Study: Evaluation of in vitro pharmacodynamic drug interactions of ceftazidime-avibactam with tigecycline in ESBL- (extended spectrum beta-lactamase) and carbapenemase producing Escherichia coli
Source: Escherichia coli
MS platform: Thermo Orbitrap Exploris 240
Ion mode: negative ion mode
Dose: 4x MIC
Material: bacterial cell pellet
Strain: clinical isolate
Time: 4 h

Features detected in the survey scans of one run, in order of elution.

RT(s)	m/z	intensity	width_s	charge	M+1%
41	591.6085	1.8e5	3	-	-
41	555.5362	1.8e5	2	-	-
41	443.4109	1.7e5	4	-	-
41	315.0756	1.7e5	4	-	-
41	91.0221	1.6e5	4	-	-
41	471.4421	1.5e5	4	-	-
41	412.3801	1.4e5	2	-	-
41	463.4523	1.4e5	5	-	-
41	485.4580	1.3e5	3	-	-
41	527.4683	1.3e5	4	-	-
41	599.4898	1.1e5	3	-	-
41	555.4997	1.1e5	4	-	-
41	499.4011	1.1e5	2	-	-
41	471.4063	1.0e5	2	-	-
41	433.1412	1.0e5	3	-	-
42	157.1236	2.2e6	6	-	-
42	396.2187	2.1e6	4	1	22
42	407.3900	2.0e6	6	1	30
42	423.4213	1.1e6	6	1	29
42	443.2479	7.9e5	4	1	22
42	465.4680	7.5e5	6	1	40
42	351.3272	6.2e5	6	1	33
42	485.2828	6.1e5	6	1	38
42	351.2333	5.5e5	6	1	31
42	310.2754	4.7e5	6	-	-
42	428.3750	3.9e5	4	-	-
42	549.5617	3.7e5	4	-	-
42	435.4211	3.5e5	4	-	-
42	575.5772	3.2e5	4	1	46
42	465.4316	2.5e5	6	-	-
42	428.2080	2.3e5	4	-	-
42	395.2629	2.3e5	4	-	-
42	437.4369	2.2e5	4	-	-
42	429.3954	1.9e5	3	-	-
42	429.3591	1.8e5	3	-	-
42	387.3489	1.7e5	3	-	-
42	341.1798	1.7e5	4	-	-
42	475.3389	1.6e5	2	-	-
42	483.4059	1.5e5	2	-	-
42	441.3953	1.5e5	4	-	-
42	459.3697	1.5e5	4	-	-
42	400.2136	1.4e5	4	-	-
42	501.4168	1.4e5	4	-	-
42	562.3781	1.4e5	3	-	-
42	529.3172	1.3e5	3	-	-
42	401.3643	1.3e5	3	-	-
42	481.4265	1.3e5	2	-	-
42	617.6240	1.3e5	2	-	-
42	531.3331	1.2e5	2	-	-
42	443.3386	1.2e5	4	-	-
42	513.4529	1.1e5	2	-	-
43	381.3745	1.9e6	6	1	27
43	250.1450	1.6e6	5	-	-
43	419.2303	8.7e5	7	1	23
43	349.2423	7.8e5	6	-	-
43	233.1912	4.5e5	6	-	-
43	410.3281	4.2e5	4	-	-
43	381.2477	4.0e5	4	-	-
43	406.2354	3.9e5	5	-	-
43	437.2410	3.7e5	9	-	-
43	372.3124	3.6e5	5	-	-
43	423.3851	3.5e5	4	-	-
43	403.2353	3.5e5	8	-	-
43	379.3588	3.3e5	4	-	-
43	481.3325	3.2e5	6	-	-
43	320.1619	2.7e5	3	-	-
43	359.3172	2.5e5	6	-	-
43	370.2969	2.3e5	2	-	-
43	425.3644	2.3e5	4	-	-
43	443.3747	2.3e5	4	-	-
43	459.2312	2.2e5	4	-	-
43	619.6396	2.1e5	4	1	61
43	507.4785	1.8e5	3	-	-
43	397.3118	1.6e5	4	-	-
43	497.3273	1.4e5	4	-	-
43	296.2597	1.4e5	3	-	-
43	413.3278	1.4e5	4	-	-
43	403.3436	1.3e5	3	-	-
43	233.1549	2.0e6	6	1	18
43	317.1397	1.7e6	6	-	-
43	389.2915	1.1e6	4	-	-
43	417.3228	9.8e5	6	1	34
43	412.3439	9.4e5	5	1	33
43	420.2508	8.4e5	6	-	-
43	415.3072	8.0e5	6	-	-
43	367.2319	5.7e5	5	-	-
43	396.3490	4.7e5	5	-	-
43	361.1877	4.4e5	9	-	-
43	395.3898	4.3e5	5	-	-
43	157.0522	3.7e5	2	-	-
43	408.2063	3.0e5	6	-	-
43	163.0627	2.5e5	6	-	-
43	317.2698	2.3e5	4	-	-
43	435.3153	2.0e5	2	-	-
43	403.3070	2.0e5	4	-	-
43	219.1757	2.0e5	3	-	-
43	453.2358	2.0e5	2	-	-
43	385.2965	1.7e5	2	-	-
43	479.4838	1.2e5	4	-	-
44	321.2107	1.6e6	4	1	14
44	248.1658	1.4e6	4	1	23
44	337.3115	1.3e6	6	1	23
44	353.2160	1.1e6	6	1	29
44	221.1549	1.1e6	6	1	21
44	453.3954	1.1e6	5	1	35
44	700.4362	9.3e5	3	-	-
44	353.3429	8.4e5	6	1	28
44	387.2759	7.4e5	4	-	-
44	714.4515	7.3e5	4	-	-
44	428.3385	4.4e5	6	-	-
44	487.3098	4.1e5	4	-	-
44	285.1166	4.0e5	6	-	-
44	279.1601	4.0e5	10	-	-
44	365.2377	3.8e5	4	-	-
44	395.3536	2.5e5	4	-	-
44	296.2676	2.3e5	4	-	-
44	235.1705	2.1e5	5	-	-
44	399.3484	1.8e5	4	-	-
44	375.2759	1.8e5	2	-	-
45	61.0182	2.2e6	11	-	-
45	381.2324	2.0e6	4	1	17
45	223.0285	1.8e6	7	-	-
45	379.2528	1.6e6	4	-	-
45	425.2585	1.1e6	4	1	20
45	255.2226	1.0e6	6	-	-
45	377.2372	1.0e6	4	-	-
45	658.5160	8.9e5	4	1	34
45	167.1443	6.6e5	3	-	-
45	489.3255	6.5e5	3	-	-
45	381.3380	5.6e5	6	-	-
45	656.5004	5.5e5	6	1	64
45	224.0282	3.5e5	4	-	-
45	225.0253	3.2e5	5	-	-
45	329.2338	3.0e5	11	-	-
45	295.1664	2.9e5	5	-	-
45	262.1813	2.9e5	3	-	-
45	388.2250	2.0e5	4	-	-
45	193.0872	1.4e6	4	-	-
45	410.2222	1.4e6	4	-	-
45	309.2801	1.3e6	6	1	24
45	565.5202	1.0e6	4	1	32
45	301.2174	9.9e5	6	-	-
45	240.0595	6.9e5	6	-	-
45	567.5357	6.3e5	5	-	-
45	469.2842	6.3e5	5	-	-
45	134.8948	6.1e5	6	-	-
45	191.1079	5.1e5	3	-	-
45	640.3998	5.0e5	3	-	-
45	322.1661	4.6e5	4	-	-
45	70.8167	4.5e5	6	-	-
45	412.2191	4.4e5	4	-	-
45	301.2385	4.1e5	6	-	-
45	563.5043	4.0e5	4	-	-
45	345.2288	3.8e5	8	-	-
45	70.3127	3.6e5	5	-	-
46	249.1499	2.0e6	4	1	22
46	351.2214	1.9e6	4	-	-
46	319.2315	1.8e6	5	1	29
46	118.9043	1.8e6	11	-	-
46	539.5048	1.8e6	4	1	35
46	537.4891	1.7e6	4	1	38
46	630.4852	1.5e6	4	1	44
46	295.2643	1.0e6	6	-	-
46	301.1660	9.8e5	7	-	-
46	461.2942	8.1e5	4	-	-
46	686.4199	5.5e5	4	-	-
46	225.1499	4.6e5	11	-	-
46	341.3064	3.9e5	4	-	-
46	303.2331	3.1e5	3	-	-
46	70.8161	3.1e5	4	-	-
46	361.2237	3.1e5	5	-	-
46	343.2131	2.5e5	8	-	-
46	359.2808	2.5e5	6	-	-
46	405.2503	2.5e5	6	-	-
46	331.2129	2.3e5	7	-	-
46	397.2276	1.2e6	6	-	-
46	63.8088	8.2e5	5	-	-
46	199.1342	5.8e5	9	-	-
46	353.3066	5.8e5	7	-	-
46	254.1400	4.8e5	7	-	-
46	349.2057	4.6e5	4	-	-
46	337.1850	4.3e5	4	-	-
46	323.1689	3.5e5	5	-	-
46	314.1609	3.3e5	6	-	-
46	327.2908	2.8e5	7	-	-
46	367.2860	2.6e5	6	-	-
46	333.2077	2.5e5	6	-	-
46	337.2369	2.3e5	3	-	-
47	298.2469	6.1e5	6	-	-
47	441.2529	5.6e5	6	-	-
47	285.1709	4.0e5	9	-	-
47	355.3221	3.7e5	5	-	-
47	325.2751	3.6e5	8	-	-
47	327.2544	3.1e5	6	-	-
47	312.1811	2.9e5	2	-	-
47	367.2133	2.6e5	3	-	-
47	401.2189	2.6e5	4	-	-
47	187.0978	2.3e5	9	-	-
47	355.2861	1.9e5	6	-	-
48	116.9073	2.0e6	11	-	-
48	511.4734	1.6e6	4	1	36
48	509.4578	9.5e5	5	1	50
48	120.9014	5.8e5	12	-	-
48	275.2230	3.7e5	7	-	-
48	197.1185	3.6e5	9	-	-
48	275.2018	3.5e5	4	-	-
48	287.1866	3.3e5	8	-	-
48	247.1706	2.9e5	11	-	-
48	535.4734	2.9e5	6	-	-
48	63.3049	2.4e5	4	-	-
48	283.1107	8.7e5	3	-	-
48	255.1792	7.5e5	4	-	-
48	759.5177	7.0e5	8	-	-
48	311.2593	4.5e5	6	-	-
48	283.1553	3.9e5	6	-	-
48	251.2018	3.7e5	5	-	-
48	287.1503	2.8e5	4	-	-
48	237.1497	2.3e5	6	-	-
48	339.1820	1.8e5	6	-	-
49	79.9438	2.0e6	3	-	-
49	277.1847	1.7e6	4	-	-
49	717.4708	1.5e6	6	1	52
49	211.1706	1.1e6	4	-	-
49	283.2281	6.1e5	6	-	-
49	761.5333	6.0e5	7	1	57
49	313.2751	5.0e5	5	-	-
49	201.0139	4.9e5	4	-	-
49	293.2124	4.5e5	2	-	-
49	255.1604	2.2e5	7	-	-
49	299.2229	2.1e5	4	-	-
49	731.4861	1.9e5	4	-	-
49	321.1921	1.9e5	4	-	-
50	299.2593	1.6e6	4	1	20
50	83.0585	1.0e6	5	-	-
50	705.4709	7.1e5	4	1	42
50	80.0553	6.1e5	4	-	-
50	665.4400	5.5e5	4	-	-
50	82.8345	5.3e5	4	-	-
50	771.5181	4.1e5	6	1	51
50	707.4865	3.9e5	4	-	-
50	763.5125	3.8e5	4	-	-
50	83.1699	3.7e5	4	-	-
50	85.9491	3.7e5	4	-	-
50	307.1588	3.7e5	2	-	-
50	169.0873	3.2e5	7	-	-
50	317.1609	3.0e5	6	-	-
50	149.0610	2.7e5	4	-	-
50	355.1957	2.7e5	2	-	-
50	743.4872	2.3e5	4	-	-
50	255.1969	1.7e6	4	1	14
50	297.1709	7.3e5	5	-	-
50	295.2280	6.9e5	6	-	-
50	223.1341	4.6e5	9	-	-
50	313.2023	4.5e5	4	-	-
50	99.0452	4.3e5	7	-	-
50	283.1916	3.9e5	5	-	-
50	363.2031	3.8e5	5	-	-
50	277.1809	3.2e5	4	-	-
50	735.4813	3.0e5	4	-	-
50	397.2717	2.7e5	2	-	-
50	97.0660	2.6e5	3	-	-
50	273.2075	2.2e5	4	-	-
50	305.1971	2.2e5	2	-	-
50	301.2023	2.0e5	5	-	-
50	82.9460	1.5e5	5	-	-
50	341.1796	1.4e5	3	-	-
51	271.2281	1.8e6	4	1	17
51	155.0716	1.6e6	4	-	-
51	257.1397	1.2e6	3	-	-
51	113.0610	1.0e6	4	-	-
51	362.2917	8.6e5	4	1	25
51	305.1608	6.3e5	4	-	-
51	285.1345	4.4e5	3	-	-
51	303.1816	4.3e5	4	-	-
51	259.1552	4.2e5	6	-	-
51	249.1534	3.7e5	2	-	-
51	321.1558	3.5e5	3	-	-
51	253.1813	3.5e5	3	-	-
51	325.1660	3.4e5	4	-	-
51	267.1967	3.4e5	4	-	-
51	251.1290	3.2e5	4	-	-
51	313.2387	3.1e5	4	-	-
51	225.1135	2.9e5	7	-	-
51	325.2388	2.9e5	5	-	-
51	281.1759	2.8e5	4	-	-
51	317.1972	2.8e5	7	-	-
51	247.1918	2.6e5	3	-	-
51	257.1760	2.3e5	4	-	-
51	375.2031	2.3e5	5	-	-
51	273.1710	2.2e5	4	-	-
51	87.0088	2.1e5	3	-	-
51	291.1603	1.9e5	4	-	-
51	303.1452	1.7e5	3	-	-
51	211.0978	1.5e5	5	-	-
51	183.1392	1.1e6	3	-	-
51	247.1375	8.9e5	2	-	-
51	241.1083	7.8e5	2	-	-
51	383.2558	7.1e5	3	-	-
51	277.1447	6.8e5	2	-	-
51	243.1968	5.8e5	3	-	-
51	241.1811	5.8e5	3	-	-
51	229.1811	5.4e5	4	-	-
51	257.2124	5.0e5	3	-	-
51	307.1551	4.6e5	3	-	-
51	379.1980	4.0e5	4	-	-
51	243.1604	3.9e5	3	-	-
51	321.1707	3.3e5	2	-	-
51	315.2543	3.3e5	2	-	-
51	245.1396	2.8e5	4	-	-
51	298.0249	2.7e5	2	-	-
51	243.1240	2.4e5	5	-	-
51	289.1658	2.3e5	4	-	-
51	263.1654	2.2e5	2	-	-
51	275.1502	2.1e5	4	-	-
51	299.1866	2.1e5	3	-	-
51	333.1558	2.1e5	3	-	-
51	352.2138	1.9e5	4	-	-
51	137.0610	1.9e5	4	-	-
51	222.1582	1.2e5	2	-	-
51	151.0403	1.2e5	5	-	-
52	209.1549	1.3e6	6	-	-
52	236.1055	1.3e6	3	-	-
52	348.2761	1.1e6	3	1	22
52	169.1236	1.1e6	3	-	-
52	744.5444	8.2e5	9	1	21
52	76.4999	7.4e5	2	-	-
52	269.1397	7.2e5	3	-	-
52	241.1448	6.1e5	9	-	-
52	227.1655	5.8e5	3	-	-
52	469.3652	5.0e5	3	-	-
52	700.4918	4.6e5	9	1	37
52	315.1815	3.7e5	3	-	-
52	329.1528	3.5e5	3	-	-
52	283.1665	3.0e5	3	-	-
52	266.0785	2.6e5	4	-	-
52	269.1761	2.1e5	3	-	-
52	231.1603	1.3e5	4	-	-
53	253.1448	2.2e6	3	1	13
53	213.1498	9.0e5	6	-	-
53	177.0923	6.6e5	3	-	-
53	173.1185	6.0e5	3	-	-
53	187.1342	5.3e5	3	-	-
53	155.1080	5.1e5	4	-	-
53	227.1291	3.6e5	9	-	-
53	215.1654	3.5e5	4	-	-
53	201.1134	3.3e5	3	-	-
53	229.1447	3.2e5	5	-	-
53	604.2659	3.0e5	2	-	-
53	201.1498	2.9e5	3	-	-
53	270.2077	2.5e5	2	-	-
53	215.1291	2.3e5	3	-	-
53	495.2729	2.0e5	3	-	-
53	141.0923	1.9e5	4	-	-
53	167.1079	1.8e5	3	-	-
53	632.2967	1.8e5	3	-	-
53	263.1290	1.8e5	3	-	-
53	740.5234	1.8e5	9	-	-
53	265.1811	1.7e5	4	-	-
53	199.0978	1.7e5	4	-	-
53	231.1239	1.5e5	3	-	-
53	261.1345	1.4e5	3	-	-
53	273.1345	1.4e5	5	-	-
53	421.7527	1.3e5	4	-	-
53	213.1134	1.3e5	8	-	-
53	266.0745	1.1e5	3	-	-
53	660.4608	1.6e6	9	-	-
53	277.1229	1.1e6	6	-	-
53	249.1134	9.8e5	3	1	11
53	313.0998	7.1e5	12	-	-
53	424.2478	7.0e5	3	-	-
53	464.2788	6.8e5	3	-	-
53	79.3906	4.4e5	3	-	-
53	420.7448	4.0e5	3	2	68
53	275.1404	4.0e5	3	-	-
53	320.2447	3.8e5	3	-	-
53	729.5267	3.8e5	9	-	-
53	416.3754	3.3e5	2	-	-
53	185.1185	3.2e5	4	-	-
53	292.2132	3.2e5	3	-	-
53	315.0967	2.8e5	5	-	-
53	169.0985	2.3e5	13	-	-
53	79.6145	2.2e5	4	-	-
53	134.8663	1.2e5	9	-	-
53	439.2930	1.1e5	3	-	-
54	201.0257	4.9e5	6	-	-
54	634.4452	3.4e5	8	1	41
54	842.4946	2.4e5	6	-	-
54	134.8649	1.9e5	14	-	-
54	632.4292	1.8e5	4	1	37
54	788.5078	1.7e5	4	-	-
55	674.4762	3.1e5	9	-	-
55	191.0200	2.8e5	5	-	-
55	722.5053	1.8e5	6	-	-
55	74.0329	1.7e5	21	-	-
55	433.7524	1.3e5	5	-	-
55	136.8632	1.0e5	4	-	-
55	868.5105	9.6e4	4	-	-
55	76.5000	1.2e6	7	-	-
55	79.3906	6.0e5	6	-	-
55	661.4642	5.4e5	9	-	-
